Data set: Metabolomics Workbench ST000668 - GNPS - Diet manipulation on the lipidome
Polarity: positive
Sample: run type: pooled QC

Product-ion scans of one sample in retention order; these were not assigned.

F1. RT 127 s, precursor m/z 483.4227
1. 433.1530,999
2. 283.1746,790
3. 284.1781,713
4. 466.3801,355
5. 377.0893,265
6. 133.0857,257
7. 374.3014,167
8. 321.0279,143
9. 335.1765,120
10. 177.1115,115
11. 89.0607,99
12. 223.0525,93
13. 134.0896,82
14. 279.1141,76
15. 271.2050,59
16. 178.1151,57
17. 215.1419,44
18. 244.9964,42
19. 239.1479,32
20. 104.1068,28
21. 195.1212,25
22. 147.1160,25
23. 184.0718,25
24. 241.0633,24
25. 90.0635,23
26. 466.1298,20
27. 302.0573,18
28. 374.0991,18
29. 240.1524,17
30. 481.8620,17
31. 196.1235,16
32. 437.1458,15
33. 381.0850,14
34. 395.2310,13
35. 225.0620,12
36. 105.1100,12

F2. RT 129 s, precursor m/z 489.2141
1. 443.3342,999
2. 377.0912,450
3. 433.1534,303
4. 489.2163,268
5. 321.0283,188
6. 438.3784,98
7. 147.0205,58
8. 421.3509,54
9. 239.1482,37
10. 165.0303,31
11. 175.0152,18
12. 241.0616,15
13. 437.1524,12

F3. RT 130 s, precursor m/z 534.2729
1. 433.1537,999
2. 534.2744,465
3. 377.0912,325
4. 489.2159,157
5. 443.3345,154
6. 321.0283,117
7. 475.2683,39
8. 244.9971,35
9. 478.2112,34
10. 489.3616,33
11. 335.1761,21
12. 493.2100,19
13. 437.1484,18
14. 438.3775,17
15. 147.0208,16
16. 165.0310,13
17. 279.1148,11

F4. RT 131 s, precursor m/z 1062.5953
1. 760.5765,999
2. 532.3361,716
3. 1062.6000,223
4. 547.3309,131
5. 433.1524,47
6. 534.2730,39
7. 473.2639,32
8. 743.5472,19
9. 554.2585,14
10. 534.3379,12
11. 489.2142,12
12. 531.3630,12
13. 177.1111,11
14. 553.2567,10

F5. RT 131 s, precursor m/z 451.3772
1. 377.0900,999
2. 434.1591,856
3. 331.2118,355
4. 321.0321,330
5. 147.0179,310
6. 377.2967,253
7. 165.0344,223
8. 195.1242,212
9. 377.2611,211
10. 437.1484,181
11. 135.0241,126
12. 293.0046,111
13. 438.7019,91
14. 175.0148,86
15. 377.3214,84
16. 241.0690,67
17. 133.0861,50
18. 377.1884,42

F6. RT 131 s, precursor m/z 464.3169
1. 434.1566,999
2. 377.0974,590
3. 464.3130,526
4. 437.2546,225
5. 321.0286,209
6. 310.3076,189
7. 434.1790,149
8. 377.2827,139
9. 377.3152,139
10. 381.1114,112
11. 195.1206,110
12. 223.0639,107
13. 175.0139,76
14. 165.0326,74
15. 292.2966,73
16. 147.0177,69
17. 451.3673,61
18. 88.1114,60
19. 377.2940,56
20. 145.1003,52
21. 195.1144,40
22. 133.0877,33
23. 147.0280,26
24. 159.1157,18
25. 88.1161,13

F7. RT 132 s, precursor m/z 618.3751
1. 553.2551,999
2. 618.3762,276
3. 88.1129,71
4. 482.4037,36
5. 419.1810,20
6. 482.3584,17
7. 512.2013,15
8. 283.1756,11

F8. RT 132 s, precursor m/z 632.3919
1. 618.4754,999
2. 553.2545,720
3. 618.3773,547
4. 632.3920,204
5. 102.1284,61
6. 618.1763,25
7. 482.4062,22
8. 482.3698,13
9. 512.1984,11
10. 615.5159,11
11. 143.1518,10

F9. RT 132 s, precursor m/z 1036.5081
1. 531.2748,999
2. 548.3008,490
3. 618.4784,340
4. 1036.5120,296
5. 553.2557,240
6. 618.3790,189
7. 632.3914,156
8. 397.2019,68
9. 119.0855,40
10. 547.2684,38
11. 506.3586,36
12. 411.1797,28
13. 263.1280,19
14. 307.1186,18
15. 133.0658,15
16. 489.2181,15
17. 615.5186,14
18. 235.1495,10

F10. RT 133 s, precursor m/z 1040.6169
1. 510.3559,999
2. 531.2738,737
3. 548.2993,313
4. 1036.5073,246
5. 1040.6219,159
6. 618.4786,107
7. 553.2547,100
8. 618.3763,64
9. 397.2013,43
10. 632.3908,40
11. 506.3583,27
12. 509.3802,27
13. 411.1765,25
14. 547.2646,22
15. 492.3460,22
16. 508.3740,17
17. 184.0741,14
18. 307.1178,14
19. 263.1281,11

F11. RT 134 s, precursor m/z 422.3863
1. 399.3080,999
2. 195.1226,208
3. 377.3251,150
4. 394.3532,78
5. 422.3846,38
6. 399.2475,22
7. 398.0340,12
8. 151.0958,11

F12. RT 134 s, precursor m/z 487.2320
1. 399.3080,999
2. 377.3258,145
3. 195.1229,136
4. 394.3526,76
5. 422.3839,68
6. 487.2373,45
7. 399.2512,25
8. 235.1085,17
9. 281.0699,17
10. 333.2484,12
11. 422.3332,11

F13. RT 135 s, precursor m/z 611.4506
1. 531.2741,999
2. 263.1277,151
3. 119.0857,148
4. 548.2994,124
5. 397.2001,99
6. 133.0646,63
7. 551.4341,62
8. 411.1819,50
9. 548.3621,39
10. 594.4831,32
11. 313.2032,32
12. 331.2176,30
13. 307.1164,26
14. 576.4689,25
15. 510.3564,20
16. 135.0800,17
17. 235.1491,17
18. 530.3616,16
19. 243.0997,15
20. 184.0728,14
21. 261.1125,14
22. 529.5838,13
23. 489.2910,12
24. 279.2305,12

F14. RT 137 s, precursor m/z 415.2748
1. 355.2802,999
2. 331.2130,366
3. 313.2049,304
4. 415.2732,75
5. 349.2281,59
6. 373.2276,58
7. 373.2644,42
8. 355.2238,42
9. 295.1934,34
10. 354.1592,28
11. 333.2319,24
12. 119.0849,22
13. 355.8638,13
14. 151.0932,12

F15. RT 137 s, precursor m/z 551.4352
1. 377.0909,999
2. 489.2151,843
3. 433.1518,600
4. 321.0280,489
5. 355.2817,223
6. 506.2437,165
7. 506.3602,134
8. 313.2050,105
9. 331.2142,102
10. 147.0202,74
11. 534.2841,70
12. 165.0308,64
13. 551.4340,55
14. 437.1464,48
15. 119.0851,45
16. 373.2608,44
17. 335.1774,41
18. 120.0888,37
19. 549.2728,35
20. 241.0614,32
21. 493.2101,29
22. 381.0849,24
23. 175.0157,23
24. 400.2062,18
25. 279.1119,18
26. 223.0508,17
27. 415.3108,16
28. 347.0787,16
29. 415.2723,15
30. 184.0739,13
31. 135.0760,12
32. 373.2253,12
33. 265.1293,12
34. 133.0651,11
35. 271.2030,11
36. 339.0405,10

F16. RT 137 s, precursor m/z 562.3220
1. 489.2157,999
2. 377.0903,935
3. 433.1524,595
4. 562.3214,589
5. 321.0272,389
6. 355.2807,212
7. 506.3540,192
8. 534.2853,184
9. 331.2146,161
10. 506.2431,152
11. 503.2475,137
12. 313.2034,125
13. 551.4363,107
14. 437.1424,106
15. 355.2493,61
16. 487.6680,55
17. 335.1777,53
18. 373.2656,52
19. 551.4656,50
20. 415.2892,47
21. 415.2668,45
22. 551.2687,42
23. 241.0583,41
24. 165.0279,40
25. 415.3139,37
26. 549.2360,37
27. 147.0197,37
28. 493.2066,35
29. 506.2225,35
30. 162.9540,34
31. 551.4113,31
32. 551.3146,25
33. 534.3106,24
34. 165.0389,22
35. 506.4274,20
36. 534.3408,16

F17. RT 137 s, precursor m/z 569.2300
1. 489.2147,999
2. 562.3228,924
3. 377.0899,903
4. 569.2271,749
5. 433.1539,524
6. 321.0270,298
7. 534.2865,247
8. 503.2527,206
9. 355.2812,171
10. 506.2418,149
11. 506.3586,148
12. 437.1419,125
13. 551.4258,113
14. 493.2131,95
15. 551.2988,91
16. 162.9558,74
17. 313.2093,64
18. 331.2200,64
19. 562.4209,56
20. 373.2642,55
21. 331.2081,49
22. 354.2226,45
23. 545.3096,45
24. 545.4108,45
25. 562.3955,42
26. 279.1210,36
27. 415.3122,33
28. 335.1747,33
29. 511.3636,32
30. 415.2719,29
31. 533.4840,28
32. 506.2876,27
33. 551.2256,22
34. 237.1655,22
35. 415.2927,22
36. 502.1171,21

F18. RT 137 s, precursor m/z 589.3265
1. 589.3246,999
2. 576.3283,615
3. 531.2714,394
4. 59.0626,248
5. 569.2266,105
6. 562.3226,87
7. 489.2165,75
8. 263.1257,70
9. 397.1989,56
10. 377.0896,55
11. 433.1525,51
12. 119.0848,38
13. 569.4077,35
14. 411.1783,25
15. 307.1169,21
16. 534.2870,19
17. 133.0639,19
18. 506.2462,19
19. 321.0307,16
20. 235.1472,12
21. 506.3587,10
22. 506.3788,9
23. 243.0991,9
24. 493.2052,9
25. 437.1476,9
26. 558.4611,8
27. 503.2514,8
28. 217.1199,7
29. 572.4920,7
30. 373.2645,7
31. 587.4367,7
32. 569.3561,6
33. 511.1967,6

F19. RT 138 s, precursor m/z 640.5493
1. 628.4963,999
2. 617.4711,554
3. 415.2527,266
4. 640.5485,86
5. 177.1111,44
6. 589.3239,42
7. 133.0858,37
8. 611.4676,27
9. 576.3275,24
10. 577.4816,24
11. 589.4315,21
12. 595.4310,16
13. 327.2014,12
14. 279.2315,11
15. 221.1404,10
16. 595.4843,10
17. 283.1738,10

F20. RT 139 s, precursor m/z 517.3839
1. 151.0957,999
2. 517.3838,187
3. 333.2985,162
4. 133.0859,85
5. 350.3247,69
6. 237.1556,31
7. 239.1619,26
8. 150.8511,25
9. 133.0687,14

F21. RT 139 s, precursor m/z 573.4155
1. 546.3506,999
2. 487.2777,382
3. 524.3696,232
4. 341.3043,144
5. 146.9812,65
6. 184.0725,37
7. 506.3541,19
8. 471.1926,17
9. 285.2810,12

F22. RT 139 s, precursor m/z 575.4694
1. 546.3517,999
2. 487.2786,320
3. 524.3681,223
4. 341.3035,109
5. 573.4509,33
6. 575.4671,33
7. 146.9821,24
8. 573.4172,23
9. 184.0719,22
10. 506.3537,22
11. 471.1946,14
12. 546.2669,13

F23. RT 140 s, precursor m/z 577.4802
1. 546.3498,999
2. 487.2780,334
3. 524.3681,231
4. 532.2763,170
5. 119.0849,156
6. 577.4809,118
7. 341.3063,101
8. 575.4631,67
9. 120.0893,54
10. 573.4445,46
11. 133.0638,34
12. 559.4658,29
13. 531.2731,25
14. 557.4485,21
15. 575.3833,20
16. 471.1903,17
17. 184.0721,17
18. 263.1282,16
19. 403.3495,15
20. 146.9846,15
21. 575.4222,15
22. 575.1497,13
23. 513.2302,13
24. 339.2158,12
25. 134.0667,12
26. 264.1304,12
27. 506.3700,12
28. 546.4604,11
29. 412.1829,11
30. 397.2002,11
31. 573.3997,11
32. 575.2973,10
33. 555.4296,10

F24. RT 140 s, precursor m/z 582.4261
1. 546.3513,999
2. 524.3683,488
3. 577.3334,468
4. 487.2776,321
5. 532.2757,263
6. 577.4789,159
7. 341.3056,129
8. 184.0719,120
9. 575.4645,105
10. 573.4460,64
11. 575.3962,55
12. 263.1247,50
13. 559.4699,42
14. 397.2010,41
15. 264.1290,38
16. 582.4243,37
17. 119.0863,33
18. 577.4259,30
19. 559.4551,30
20. 557.4507,28
21. 339.2320,27
22. 398.2035,22
23. 133.0647,22
24. 277.2174,19
25. 235.1461,19
26. 307.1167,19
27. 279.2307,18
28. 203.1295,17
29. 398.2154,16
30. 412.1867,15
31. 429.1793,14
32. 391.3496,14
33. 375.3552,13
34. 531.2790,13
35. 134.0671,13
36. 429.3657,12

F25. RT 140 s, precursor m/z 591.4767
1. 584.4714,999
2. 371.2264,331
3. 546.3508,99
4. 524.3719,66
5. 567.4447,43
6. 177.1112,39
7. 577.3340,38
8. 133.0857,29
9. 487.2757,27
10. 532.2780,24
11. 577.4835,23
12. 327.2009,22
13. 59.0631,20
14. 339.2497,20
15. 283.1752,14
16. 526.3806,10

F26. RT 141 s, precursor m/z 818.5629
1. 584.4689,999
2. 591.4562,682
3. 575.4665,663
4. 593.4749,545
5. 818.5541,362
6. 557.4567,275
7. 279.2322,265
8. 591.3359,234
9. 371.2273,197
10. 403.3554,134
11. 546.3517,117
12. 610.5004,117
13. 524.3679,62
14. 277.2168,55
15. 567.4473,54
16. 577.3323,48
17. 389.3444,40
18. 313.2413,39
19. 339.2482,38
20. 305.2462,36
21. 610.4385,35
22. 574.4484,35
23. 315.2540,34
24. 295.2247,34
25. 610.5397,32
26. 487.2674,31
27. 562.3098,30
28. 582.4300,28
29. 391.3531,26
30. 184.0747,26
31. 297.2400,26
32. 556.4382,25
33. 463.3387,23
34. 401.3413,22
35. 327.2003,21
36. 610.3317,21

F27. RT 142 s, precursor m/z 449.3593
1. 377.2670,999
2. 292.9853,188
3. 377.3082,134
4. 449.3592,130
5. 59.0623,77
6. 377.1959,66
7. 354.1999,50
8. 396.2390,48
9. 274.9786,44
10. 335.1892,29
11. 195.1253,28
12. 437.2642,25
13. 335.0226,22
14. 377.2151,16
15. 354.1910,15
16. 354.2093,15
17. 336.1744,15
18. 297.9891,14
19. 377.3344,13
20. 244.1886,12

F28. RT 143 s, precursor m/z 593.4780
1. 540.4456,999
2. 327.2009,389
3. 593.4714,126
4. 523.4198,91
5. 177.1114,34
6. 133.0853,32
7. 558.4581,29
8. 283.1745,19
9. 482.3578,16
10. 341.3073,16
11. 505.4182,15
12. 239.1501,14
13. 575.4585,13
14. 482.3272,12
15. 469.4078,10
16. 377.2642,10

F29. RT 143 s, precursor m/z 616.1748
1. 540.4454,999
2. 327.2015,304
3. 593.4744,287
4. 616.1726,208
5. 523.4183,87
6. 576.4765,49
7. 558.4598,47
8. 575.4636,24
9. 557.1612,23
10. 341.3066,19
11. 593.4157,17
12. 465.3753,15
13. 283.1805,14
14. 279.2302,12
15. 482.3589,12
16. 403.3604,11
17. 177.1114,11
18. 593.3329,10
19. 505.4283,10
20. 469.3834,10

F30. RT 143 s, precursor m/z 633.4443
1. 633.4511,999
2. 540.4449,679
3. 616.4629,439
4. 616.1744,338
5. 593.4750,230
6. 327.2018,181
7. 557.1628,63
8. 523.4232,55
9. 576.4764,35
10. 558.4550,33
11. 615.4512,27
12. 575.4689,24
13. 616.5110,24
14. 593.4071,18
15. 482.3225,17
16. 616.4076,15
17. 341.3033,14
18. 59.0621,14
19. 581.5034,14
20. 337.2362,13
21. 371.2055,13
22. 505.4365,12
23. 353.2046,11
24. 498.1497,11
25. 522.4313,11
26. 615.4724,9
27. 557.4647,9
28. 593.3604,9
29. 573.4271,9
30. 311.2564,8
31. 593.2977,7
32. 300.2580,7
33. 283.1739,7
34. 338.2423,7
